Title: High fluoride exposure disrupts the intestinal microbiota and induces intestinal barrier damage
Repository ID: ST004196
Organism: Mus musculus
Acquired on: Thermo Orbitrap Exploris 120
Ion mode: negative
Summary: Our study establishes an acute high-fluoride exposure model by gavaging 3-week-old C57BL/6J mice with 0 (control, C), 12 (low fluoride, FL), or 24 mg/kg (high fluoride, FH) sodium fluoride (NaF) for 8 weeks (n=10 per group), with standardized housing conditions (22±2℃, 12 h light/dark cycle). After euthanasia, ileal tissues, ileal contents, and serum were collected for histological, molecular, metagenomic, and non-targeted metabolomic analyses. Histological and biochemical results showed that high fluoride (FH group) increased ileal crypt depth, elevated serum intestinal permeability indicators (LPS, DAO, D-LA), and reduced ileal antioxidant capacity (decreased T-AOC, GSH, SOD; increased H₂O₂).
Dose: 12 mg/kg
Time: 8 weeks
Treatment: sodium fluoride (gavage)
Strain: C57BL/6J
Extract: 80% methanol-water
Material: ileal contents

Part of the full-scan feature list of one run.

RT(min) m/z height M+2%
0.69 400.102 7.9e5 -
0.69 288.085 1.7e6 -
0.69 415.102 1.6e6 -
0.69 286.015 1.6e6 -
0.69 471.128 1.4e6 -
0.69 312.921 1.1e6 -
0.69 119.035 1.0e6 -
0.69 248.077 1.0e6 -
0.69 243.098 9.6e5 -
0.69 209.066 7.4e5 -
0.69 208.028 7.2e5 -
0.69 155.002 6.8e5 -
0.69 491.064 6.7e5 -
0.69 375.053 6.5e5 -
0.69 177.040 6.0e5 -
0.69 342.096 5.4e5 -
0.69 388.054 5.3e5 -
0.69 186.018 5.0e5 -
0.69 204.994 4.9e5 -
0.69 150.042 4.8e5 -
0.69 330.130 4.5e5 -
0.69 336.025 4.4e5 -
0.69 164.038 4.3e5 -
0.69 286.051 3.7e5 -
0.69 388.110 2.1e6 -
0.69 264.988 1.5e6 -
0.69 239.044 1.4e6 46
0.69 217.119 1.3e6 -
0.69 245.114 1.3e6 -
0.69 476.126 1.3e6 -
0.69 202.997 1.3e6 -
0.69 468.067 1.2e6 -
0.69 173.056 1.2e6 -
0.69 293.019 1.1e6 -
0.69 458.115 1.1e6 -
0.69 115.003 1.0e6 -
0.69 187.108 1.0e6 -
0.69 368.076 9.6e5 -
0.69 281.054 9.1e5 -
0.69 279.004 8.8e5 -
0.69 350.108 8.7e5 -
0.69 353.083 8.6e5 -
0.69 332.109 8.4e5 -
0.69 314.074 7.9e5 -
0.69 284.054 7.9e5 -
0.69 261.072 7.5e5 -
0.69 288.012 7.5e5 -
0.69 206.049 7.4e5 -
0.69 418.066 7.4e5 -
0.69 137.035 7.0e5 -
0.69 279.038 7.0e5 -
0.69 144.030 7.0e5 -
0.69 550.163 7.0e5 -
0.69 229.083 6.6e5 -
0.69 391.103 5.9e5 -
0.69 376.135 5.6e5 -
0.69 188.056 5.6e5 -
0.69 411.090 5.3e5 -
0.69 320.044 5.3e5 -
0.69 244.130 5.2e5 -
0.69 389.979 5.1e5 -
0.69 276.040 5.1e5 -
0.69 365.119 5.1e5 -
0.69 230.016 4.9e5 -
0.69 402.071 4.8e5 -
0.69 228.098 4.6e5 -
0.69 124.015 4.6e5 -
0.69 351.056 4.0e5 -
0.69 307.997 3.9e5 -
0.69 424.108 3.8e5 -
0.70 301.042 2.8e6 -
0.70 302.099 2.5e6 -
0.70 224.979 1.9e6 -
0.70 354.103 1.5e6 -
0.70 314.017 1.5e6 -
0.70 187.072 1.1e6 -
0.70 352.002 8.5e5 -
0.70 187.002 7.6e5 -
0.70 116.071 7.6e5 -
0.70 319.053 7.3e5 -
0.70 231.941 7.2e5 -
0.70 226.976 6.4e5 -
0.70 238.048 5.8e5 -
0.70 204.087 5.5e5 -
0.70 263.008 5.1e5 -
0.70 304.062 5.1e5 -
0.70 171.007 4.7e5 -
0.70 116.035 4.5e5 -
0.70 329.992 3.9e5 -
0.70 302.065 2.2e6 -
0.70 348.046 9.1e5 -
0.71 197.820 5.2e5 -
0.72 94.925 3.2e6 -
0.72 221.951 3.1e6 -
0.72 96.922 6.4e5 -
0.72 108.902 6.2e5 -
0.72 259.923 5.4e5 -
0.72 174.040 5.2e5 -
0.72 237.925 4.0e5 -
0.72 287.055 6.9e5 -
